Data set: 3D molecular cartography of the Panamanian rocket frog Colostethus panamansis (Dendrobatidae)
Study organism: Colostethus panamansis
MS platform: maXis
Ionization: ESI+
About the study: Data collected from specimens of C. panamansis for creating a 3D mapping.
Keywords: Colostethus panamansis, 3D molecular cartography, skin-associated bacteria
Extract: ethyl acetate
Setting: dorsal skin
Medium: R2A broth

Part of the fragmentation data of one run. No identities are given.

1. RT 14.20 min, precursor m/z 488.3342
Mass:
158.962,216.924,221.141,226.952,485.356,486.358,488.332
Relative intensity:
3,2,1,2,1,1,100

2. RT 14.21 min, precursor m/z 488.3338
Mass:
133.086,158.966,216.920,218.921,226.955,481.261,485.353,488.332
Relative intensity:
1,1,1,1,1,1,1,100

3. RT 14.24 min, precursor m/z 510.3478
Mass:
133.086,144.078,177.113,188.102,283.176,333.182,421.242,422.253,481.258,510.344
Relative intensity:
3,1,3,1,1,1,2,1,2,100

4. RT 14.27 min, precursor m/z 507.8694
Mass:
102.071,133.088,144.075,177.112,221.141,283.171,377.217,444.348,463.250,481.260
Relative intensity:
39,94,48,87,47,39,30,51,33,100

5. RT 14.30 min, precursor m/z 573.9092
Mass:
133.087,144.078,177.112,221.140,283.174,331.173,333.186,377.214,419.228,569.310
Relative intensity:
80,55,100,60,40,35,35,73,50,53

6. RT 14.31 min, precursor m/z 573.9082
Mass:
133.086,144.077,177.111,188.101,210.121,221.136,283.174,333.186,377.212,569.316
Relative intensity:
100,23,64,19,23,26,31,31,37,18

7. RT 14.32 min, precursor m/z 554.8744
Mass:
133.086,144.075,177.111,188.099,221.140,333.187,377.218,421.237,481.268,554.873
Relative intensity:
9,4,7,3,3,3,6,5,3,100

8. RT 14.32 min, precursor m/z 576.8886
Mass:
133.085,166.091,177.113,188.100,221.142,289.164,377.217,422.246,575.347,576.886
Relative intensity:
8,4,5,3,3,3,3,3,2,100

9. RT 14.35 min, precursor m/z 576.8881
Mass:
133.085,134.085,177.111,188.106,221.142,283.168,377.213,569.310,573.371,576.888
Relative intensity:
6,3,5,3,3,3,3,4,5,100

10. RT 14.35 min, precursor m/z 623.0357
Mass:
393.972,413.975,415.974,455.985,475.995,477.989,540.005,558.018,620.409,623.031
Relative intensity:
22,16,13,22,20,45,88,36,22,100

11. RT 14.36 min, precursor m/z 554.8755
Mass:
133.084,144.075,177.108,333.192,377.218,443.294,551.368,551.870,553.324,554.871
Relative intensity:
12,6,9,6,11,8,11,8,6,100

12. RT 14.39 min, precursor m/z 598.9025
Mass:
133.085,144.077,177.117,221.139,283.173,554.262,595.386,595.901,596.390,598.901
Relative intensity:
19,9,10,8,10,8,19,11,19,100

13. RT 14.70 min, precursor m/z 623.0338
Mass:
331.952,393.969,413.975,415.969,455.985,475.992,477.991,540.006,558.017,623.031
Relative intensity:
10,19,12,12,19,17,28,72,22,100

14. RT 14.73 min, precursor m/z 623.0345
Mass:
331.954,393.971,413.975,415.969,455.986,475.991,477.991,540.006,558.016,623.032
Relative intensity:
10,22,9,11,14,14,28,82,31,100

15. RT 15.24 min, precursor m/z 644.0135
Mass:
183.067,272.969,365.135,436.461,512.787,539.823,563.818,602.016,622.027,644.007
Relative intensity:
4,4,4,4,5,4,5,10,5,100

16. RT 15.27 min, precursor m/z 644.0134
Mass:
323.999,352.019,371.960,507.687,517.076,532.145,535.726,602.024,640.004,644.007
Relative intensity:
5,6,6,5,5,5,6,8,5,100

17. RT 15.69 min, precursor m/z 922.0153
Mass:
303.849,338.109,350.949,556.731,565.457,622.026,766.200,810.038,906.625,922.012
Relative intensity:
9,7,7,7,7,15,7,7,7,100

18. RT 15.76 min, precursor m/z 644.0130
Mass:
247.933,332.378,337.106,338.984,375.973,441.855,495.033,556.797,602.028,644.008
Relative intensity:
4,5,5,5,5,4,5,5,13,100

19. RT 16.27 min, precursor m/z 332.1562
Mass:
105.033,149.059,149.970,150.064,208.104,209.048,221.881,264.902,268.911,300.001
Relative intensity:
34,100,4,19,3,4,3,3,4,4

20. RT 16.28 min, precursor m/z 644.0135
Mass:
149.060,186.964,271.980,411.175,475.969,486.955,581.999,602.014,637.970,644.010
Relative intensity:
10,7,6,9,9,7,6,20,8,100

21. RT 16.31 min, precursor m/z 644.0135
Mass:
339.012,373.960,401.906,411.862,518.032,554.047,582.030,602.021,603.015,644.013
Relative intensity:
7,6,5,6,7,7,5,32,9,100

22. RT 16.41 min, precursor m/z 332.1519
Mass:
105.033,115.006,149.060,150.061,151.072,168.877,215.022,258.923,261.799,295.877
Relative intensity:
29,5,100,17,5,5,5,10,4,7

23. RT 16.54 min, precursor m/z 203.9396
Mass:
130.924,149.907,166.941,167.922,173.092,177.909,185.927,186.937,201.940,203.937
Relative intensity:
7,10,9,8,7,12,25,11,17,100

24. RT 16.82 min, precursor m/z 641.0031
Mass:
456.782,460.810,512.075,518.001,523.679,561.740,602.017,602.150,604.005,637.966
Relative intensity:
65,50,53,60,43,51,100,43,56,46

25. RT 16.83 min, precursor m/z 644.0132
Mass:
158.969,164.963,191.957,295.195,447.817,465.796,482.785,602.026,603.021,644.012
Relative intensity:
5,5,5,5,6,5,7,12,7,100

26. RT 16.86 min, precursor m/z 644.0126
Mass:
331.927,413.979,437.848,448.784,473.972,545.655,572.849,602.016,617.810,644.009
Relative intensity:
5,6,4,4,4,6,5,14,5,100

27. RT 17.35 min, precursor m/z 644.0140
Mass:
407.840,408.819,418.872,465.814,602.026,644.009
Relative intensity:
5,5,6,6,13,100

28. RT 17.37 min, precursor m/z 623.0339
Mass:
331.954,393.970,413.978,415.973,455.986,475.994,477.990,540.007,558.016,623.033
Relative intensity:
11,21,14,12,19,22,36,94,30,100

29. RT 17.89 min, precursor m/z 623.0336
Mass:
331.954,393.971,413.977,415.972,455.988,475.994,477.989,540.006,558.016,623.032
Relative intensity:
12,20,12,12,16,21,33,88,28,100

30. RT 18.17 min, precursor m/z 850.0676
Mass:
229.050,229.133,230.054,233.073,453.227,458.976,566.573,609.114,644.009,807.996
Relative intensity:
100,7,9,13,8,8,9,9,28,10

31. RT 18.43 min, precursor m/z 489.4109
Mass:
123.084,166.058,167.105,192.955,204.058,444.350,445.350,446.346,447.350,489.409
Relative intensity:
6,7,6,7,6,100,15,20,6,43

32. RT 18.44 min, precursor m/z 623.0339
Mass:
331.956,393.971,413.978,415.970,455.988,475.994,477.989,540.007,558.015,623.032
Relative intensity:
12,21,11,11,22,21,33,97,24,100

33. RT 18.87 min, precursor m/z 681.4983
Mass:
133.086,144.076,177.111,221.137,265.169,283.179,297.308,336.255,365.135,681.490
Relative intensity:
100,20,70,26,20,15,13,14,17,18

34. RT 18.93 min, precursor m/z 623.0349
Mass:
393.971,413.977,415.973,455.989,475.993,477.990,540.008,541.009,558.014,623.032
Relative intensity:
17,13,11,17,21,33,74,11,32,100

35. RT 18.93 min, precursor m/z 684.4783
Mass:
133.086,166.090,177.112,188.102,199.127,210.120,221.139,327.201,341.342,421.234
Relative intensity:
95,28,100,31,20,23,66,16,19,19

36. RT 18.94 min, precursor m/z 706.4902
Mass:
133.086,144.077,146.094,175.097,177.112,188.104,199.122,283.173,385.361,528.424
Relative intensity:
100,17,19,15,48,28,17,25,14,26

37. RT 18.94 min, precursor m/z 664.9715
Mass:
133.087,144.078,146.091,166.090,177.113,184.074,188.105,283.173,377.220,622.018
Relative intensity:
25,13,4,9,11,100,7,4,6,4

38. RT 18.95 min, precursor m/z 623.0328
Mass:
393.970,413.976,415.969,455.987,475.994,477.987,540.005,541.007,558.016,623.032
Relative intensity:
19,13,13,14,18,32,84,11,26,100

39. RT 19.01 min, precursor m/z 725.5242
Mass:
133.086,177.111,188.104,221.139,222.142,262.252,280.261,283.173,546.526,708.566
Relative intensity:
90,100,34,28,15,48,17,28,43,18

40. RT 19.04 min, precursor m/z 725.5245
Mass:
133.087,177.112,188.097,199.126,221.137,262.252,265.161,341.339,546.524,708.578
Relative intensity:
90,100,16,14,19,55,13,21,21,15

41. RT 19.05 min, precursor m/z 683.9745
Mass:
124.080,133.085,144.082,177.113,221.140,265.163,283.170,511.153,681.266,682.279
Relative intensity:
17,100,16,49,39,16,21,18,77,49

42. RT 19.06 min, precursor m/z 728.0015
Mass:
133.086,166.090,177.112,188.103,221.138,262.250,283.177,341.340,546.528,727.997
Relative intensity:
100,29,62,24,24,48,23,18,21,19

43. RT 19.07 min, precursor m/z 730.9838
Mass:
133.085,144.077,166.092,177.113,188.105,254.146,727.994,728.495,728.991,730.980
Relative intensity:
41,20,20,28,28,14,20,14,13,100

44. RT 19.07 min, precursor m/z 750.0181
Mass:
133.087,166.091,177.111,188.105,221.137,333.189,337.105,358.270,421.240,750.017
Relative intensity:
100,32,58,28,25,27,22,25,31,52

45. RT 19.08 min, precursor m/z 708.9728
Mass:
133.086,144.078,155.099,175.097,177.114,188.106,333.194,377.212,421.241,708.965
Relative intensity:
28,17,9,9,22,11,9,13,10,100

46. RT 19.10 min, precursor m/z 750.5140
Mass:
133.086,166.091,177.114,221.139,283.176,341.340,747.537,748.058,748.577,750.520
Relative intensity:
68,34,100,36,25,15,17,14,19,29

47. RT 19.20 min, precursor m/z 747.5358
Mass:
117.091,133.085,155.099,177.112,199.123,221.137,265.165,283.174,341.340,747.539
Relative intensity:
14,84,12,100,14,24,14,14,17,16

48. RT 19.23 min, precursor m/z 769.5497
Mass:
133.087,144.079,155.102,177.113,188.103,221.138,283.176,341.337,385.365,769.551
Relative intensity:
84,17,17,100,25,46,16,15,14,17

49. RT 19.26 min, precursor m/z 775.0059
Mass:
133.085,144.077,166.089,177.113,188.104,377.213,772.028,772.525,773.029,775.005
Relative intensity:
24,10,11,19,16,10,11,22,18,100

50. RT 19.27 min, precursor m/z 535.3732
Mass:
133.085,144.079,177.116,188.107,282.276,283.179,333.191,377.222,421.239,463.250
Relative intensity:
100,46,68,34,36,38,35,35,46,25

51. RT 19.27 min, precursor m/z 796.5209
Mass:
133.087,166.092,177.112,188.101,210.119,221.137,276.150,794.035,794.535,796.519
Relative intensity:
21,18,28,10,9,9,9,24,14,100

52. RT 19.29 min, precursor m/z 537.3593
Mass:
133.087,144.079,167.054,177.113,178.115,299.057,333.184,377.211,481.252,507.277
Relative intensity:
100,41,30,46,35,36,45,36,35,41

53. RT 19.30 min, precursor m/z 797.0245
Mass:
133.088,144.078,166.088,177.111,188.104,232.126,377.213,794.034,794.543,797.016
Relative intensity:
26,11,13,21,12,9,12,18,21,100

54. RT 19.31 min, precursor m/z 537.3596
Mass:
117.089,133.086,177.111,221.145,232.130,282.280,283.173,377.219,437.229,481.267
Relative intensity:
39,100,91,54,43,76,89,88,39,39

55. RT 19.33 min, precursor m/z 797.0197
Mass:
133.086,166.090,177.111,188.103,283.171,341.338,794.038,794.542,795.053,797.016
Relative intensity:
20,15,8,16,8,8,11,25,11,100

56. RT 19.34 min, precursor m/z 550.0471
Mass:
133.086,144.077,177.113,179.101,221.138,283.173,333.188,377.214,419.223,421.246
Relative intensity:
100,23,70,21,42,24,48,42,22,25

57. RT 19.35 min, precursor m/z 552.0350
Mass:
133.085,144.079,166.087,177.114,188.102,283.179,333.185,377.216,421.240,481.267
Relative intensity:
100,28,33,55,27,28,20,37,27,23

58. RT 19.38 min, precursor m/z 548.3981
Mass:
133.085,144.078,155.098,177.113,188.103,221.135,333.192,377.211,421.240,546.484
Relative intensity:
100,27,23,95,22,51,26,36,33,25

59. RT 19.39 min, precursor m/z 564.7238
Mass:
133.086,144.078,177.112,282.281,283.176,299.304,310.309,327.337,333.188,369.356
Relative intensity:
100,44,83,58,29,28,50,39,36,30

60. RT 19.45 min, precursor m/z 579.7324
Mass:
102.074,133.085,144.077,166.087,177.114,221.141,283.175,333.189,377.218,421.238
Relative intensity:
32,95,41,22,100,25,38,27,35,28

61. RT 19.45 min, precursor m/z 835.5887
Mass:
133.086,166.086,177.112,188.104,221.140,243.151,265.164,309.188,341.340,835.581
Relative intensity:
63,22,100,20,29,17,19,22,23,36

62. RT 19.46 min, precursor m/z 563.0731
Mass:
133.086,177.111,188.105,210.117,221.140,282.276,283.176,310.308,333.190,421.243
Relative intensity:
80,100,19,23,20,33,35,35,23,30

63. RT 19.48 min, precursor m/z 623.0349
Mass:
331.955,393.972,413.976,455.987,475.996,477.990,540.008,541.007,558.014,623.030
Relative intensity:
11,23,13,17,17,35,88,13,28,100

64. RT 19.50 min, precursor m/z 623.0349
Mass:
351.957,393.969,413.977,415.975,455.988,475.995,477.989,540.005,558.020,623.032
Relative intensity:
7,17,14,11,17,16,28,72,28,100

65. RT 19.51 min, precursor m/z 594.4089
Mass:
133.086,144.075,166.090,177.111,188.103,221.138,283.174,310.312,327.338,377.215
Relative intensity:
100,28,32,83,38,46,27,33,28,35

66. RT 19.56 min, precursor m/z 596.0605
Mass:
133.086,144.078,166.091,177.112,188.105,221.138,283.175,310.312,333.191,421.238
Relative intensity:
100,29,30,74,40,32,46,26,30,32

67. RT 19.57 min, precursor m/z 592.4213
Mass:
133.087,177.113,188.103,221.138,283.172,310.311,327.335,333.190,377.214,421.245
Relative intensity:
100,72,26,30,19,17,25,26,20,18

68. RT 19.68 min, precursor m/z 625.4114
Mass:
133.087,144.078,166.090,177.112,188.103,210.116,540.005,558.017,622.028,623.033
Relative intensity:
6,4,5,6,3,5,5,3,100,29

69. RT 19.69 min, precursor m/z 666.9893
Mass:
115.112,117.090,173.153,174.156,175.133,185.137,214.158,231.196,289.236,429.277
Relative intensity:
43,31,100,39,27,36,30,78,31,22

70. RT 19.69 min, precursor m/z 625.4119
Mass:
133.085,166.090,177.111,188.104,221.137,377.215,540.006,541.010,622.030,623.032
Relative intensity:
8,7,7,5,2,5,7,3,100,37

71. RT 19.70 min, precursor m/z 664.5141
Mass:
115.113,117.092,173.154,175.132,185.137,214.152,231.193,233.173,243.169,661.455
Relative intensity:
20,16,100,29,22,15,60,38,13,16

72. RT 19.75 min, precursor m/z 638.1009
Mass:
133.087,144.076,166.088,177.112,188.102,221.138,232.127,265.163,283.178,377.213
Relative intensity:
58,32,61,100,28,50,36,26,42,28

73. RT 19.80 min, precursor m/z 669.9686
Mass:
115.113,123.039,133.088,173.154,185.130,214.155,231.197,301.217,369.260,669.970
Relative intensity:
4,4,4,22,4,5,4,4,4,100

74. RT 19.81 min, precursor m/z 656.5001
Mass:
117.090,133.087,144.076,166.094,173.154,177.110,188.098,231.197,233.175,377.210
Relative intensity:
58,33,30,24,100,32,27,31,33,32

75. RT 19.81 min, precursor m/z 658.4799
Mass:
115.113,117.091,173.153,177.110,231.194,641.399,642.065,656.077,656.412,656.746
Relative intensity:
17,19,50,9,17,11,10,38,100,25

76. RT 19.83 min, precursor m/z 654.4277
Mass:
133.087,166.091,173.150,175.096,177.112,188.104,210.113,377.215,421.239,427.303
Relative intensity:
84,76,44,34,100,64,45,53,36,40

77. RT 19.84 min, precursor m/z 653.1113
Mass:
133.086,177.113,210.115,221.139,254.146,265.167,283.174,309.190,333.189,377.214
Relative intensity:
95,100,46,47,52,41,56,40,51,41

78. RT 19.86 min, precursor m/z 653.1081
Mass:
133.087,144.078,166.090,177.113,188.103,221.139,232.131,239.149,283.170,377.217
Relative intensity:
70,34,29,100,24,26,29,21,28,29

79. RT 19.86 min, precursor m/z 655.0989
Mass:
133.086,144.078,166.089,175.093,177.112,188.103,232.128,283.172,336.259,377.212
Relative intensity:
68,28,74,27,100,47,41,30,31,42

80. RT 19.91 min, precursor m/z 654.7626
Mass:
133.086,144.078,166.089,177.111,188.102,210.115,283.174,333.186,377.212,585.407
Relative intensity:
100,38,51,90,68,34,26,27,31,42

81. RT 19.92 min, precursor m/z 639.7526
Mass:
133.086,144.080,177.116,188.103,210.116,221.136,283.174,333.189,377.213,613.334
Relative intensity:
65,56,43,49,100,57,47,54,38,33

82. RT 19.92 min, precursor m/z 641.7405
Mass:
133.086,144.075,166.091,177.115,178.110,210.114,377.207,422.239,569.314,641.736
Relative intensity:
36,10,14,17,9,22,10,12,10,100

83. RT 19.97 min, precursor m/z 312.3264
Mass:
112.119,123.043,123.080,141.992,155.104,161.094,237.107,279.231,297.192,312.323
Relative intensity:
9,10,8,10,8,8,13,8,8,100

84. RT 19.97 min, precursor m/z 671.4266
Mass:
133.089,166.086,177.111,188.103,210.115,221.138,421.241,615.426,669.457,671.424
Relative intensity:
18,18,22,27,11,20,23,15,58,100

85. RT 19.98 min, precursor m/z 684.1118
Mass:
133.085,166.092,177.110,188.100,283.179,333.188,377.212,615.425,616.431,681.276
Relative intensity:
100,39,71,45,34,44,51,46,44,33

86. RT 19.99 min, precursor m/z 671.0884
Mass:
133.085,144.079,166.089,188.102,232.130,309.158,377.210,385.365,669.466,671.090
Relative intensity:
10,8,15,8,13,5,6,6,23,100

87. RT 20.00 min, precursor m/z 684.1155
Mass:
133.089,144.077,166.091,177.114,188.103,210.117,221.140,232.131,283.172,327.203
Relative intensity:
93,55,100,92,42,43,50,37,49,29

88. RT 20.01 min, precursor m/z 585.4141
Mass:
126.068,181.081,193.084,251.039,255.913,259.126,369.185,583.262,583.675,585.408
Relative intensity:
9,12,9,11,7,9,8,14,8,100

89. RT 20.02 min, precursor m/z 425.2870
Mass:
137.101,185.118,192.061,237.108,295.162,298.168,333.139,364.216,382.248,425.287
Relative intensity:
6,7,5,11,10,14,7,5,9,100

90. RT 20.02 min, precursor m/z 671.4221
Mass:
133.088,144.076,166.093,177.115,188.102,210.111,377.212,421.245,669.456,671.425
Relative intensity:
15,15,16,12,16,10,16,17,22,100

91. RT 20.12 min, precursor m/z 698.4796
Mass:
117.093,166.087,173.150,177.113,188.105,210.116,226.950,232.132,377.208,698.485
Relative intensity:
4,5,6,5,5,5,6,6,7,100

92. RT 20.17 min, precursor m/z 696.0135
Mass:
133.088,166.091,173.155,177.111,216.923,226.951,352.899,420.885,670.757,671.091
Relative intensity:
37,27,47,22,55,100,50,22,25,34

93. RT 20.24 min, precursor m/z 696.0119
Mass:
133.086,158.964,166.089,173.155,216.923,218.919,226.953,352.897,362.925,420.880
Relative intensity:
26,32,16,59,51,21,100,34,18,17

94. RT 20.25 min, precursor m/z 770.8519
Mass:
158.964,216.924,226.063,226.952,227.958,294.937,362.926,430.913,498.898
Relative intensity:
19,3,2,100,3,6,29,19,3

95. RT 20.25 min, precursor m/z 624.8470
Mass:
158.964,216.922,218.920,226.952,352.897,477.988,540.001,558.010,622.030,623.030
Relative intensity:
7,25,4,30,5,5,14,5,100,17

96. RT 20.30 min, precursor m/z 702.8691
Mass:
158.965,226.951,698.987,699.488,699.990,700.107,700.438,700.491,700.772,701.107
Relative intensity:
18,100,62,73,39,19,26,17,15,12

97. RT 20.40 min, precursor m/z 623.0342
Mass:
158.965,226.949,393.970,413.975,455.989,475.996,477.986,540.003,558.014,623.030
Relative intensity:
12,15,24,17,17,32,21,100,24,95

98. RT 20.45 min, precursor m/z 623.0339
Mass:
393.973,413.980,415.970,455.988,475.989,477.988,540.007,541.009,558.015,623.032
Relative intensity:
13,10,13,16,15,37,67,10,28,100

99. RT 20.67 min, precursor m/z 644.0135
Mass:
175.074,239.140,373.384,446.826,453.793,513.722,546.773,592.226,602.017,644.012
Relative intensity:
8,9,10,10,8,9,8,8,14,100

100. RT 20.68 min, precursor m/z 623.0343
Mass:
331.955,393.973,415.976,455.986,475.992,477.989,540.006,541.009,558.014,623.032
Relative intensity:
12,17,12,16,15,32,82,10,24,100

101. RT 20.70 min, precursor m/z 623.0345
Mass:
331.955,393.970,413.978,455.987,475.995,477.991,540.007,541.012,558.018,623.033
Relative intensity:
13,24,13,19,24,40,92,13,26,100

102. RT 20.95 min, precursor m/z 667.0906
Mass:
250.978,485.253,516.804,540.010,558.022,622.031,623.048,624.035,625.665,652.161
Relative intensity:
2,2,3,11,3,100,11,3,3,3
